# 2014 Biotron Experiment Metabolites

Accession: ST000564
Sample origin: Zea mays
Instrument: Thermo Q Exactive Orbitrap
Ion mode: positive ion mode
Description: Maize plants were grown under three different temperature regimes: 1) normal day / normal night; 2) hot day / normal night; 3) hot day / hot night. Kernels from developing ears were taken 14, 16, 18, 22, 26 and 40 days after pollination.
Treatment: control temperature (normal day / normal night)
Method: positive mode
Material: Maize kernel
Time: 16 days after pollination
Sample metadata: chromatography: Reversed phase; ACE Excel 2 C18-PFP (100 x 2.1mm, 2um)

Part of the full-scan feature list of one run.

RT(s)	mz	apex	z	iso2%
32	102.5189	7.0e4	-	-
33	125.0030	1.8e5	-	-
33	152.9974	1.4e5	-	-
33	106.9926	9.6e4	-	-
33	187.9645	8.2e4	-	-
33	88.5217	5.0e4	-	-
34	88.5255	1.6e5	-	-
34	115.9707	1.6e5	-	-
34	83.0223	1.1e5	-	-
34	97.0084	1.0e5	-	-
34	144.9923	7.5e4	-	-
35	107.9509	1.7e5	-	-
35	256.9084	1.3e5	-	-
35	172.9518	1.1e5	-	-
35	216.9197	6.8e4	-	-
35	154.9417	6.6e4	-	-
35	248.9002	6.5e4	-	-
35	248.0905	6.4e4	-	-
35	218.9582	5.6e4	-	-
35	196.9325	5.2e4	-	-
36	126.9985	6.3e5	-	-
36	153.9558	5.8e5	-	-
36	99.0040	5.0e5	-	-
36	144.9617	4.8e5	-	-
36	98.9848	4.7e5	-	-
36	161.9698	4.0e5	-	-
36	164.9483	3.4e5	-	-
36	100.9996	3.3e5	-	-
36	167.9773	3.1e5	-	-
36	125.9616	2.3e5	-	-
36	118.9628	2.3e5	-	-
36	181.9510	2.0e5	-	-
36	176.9807	2.0e5	-	-
36	163.9650	1.8e5	-	-
36	200.9470	1.2e5	-	-
36	147.9903	8.8e4	-	-
36	154.9934	8.0e4	-	-
36	133.9505	6.6e4	-	-
36	81.5081	5.4e4	-	-
36	231.9329	5.3e4	-	-
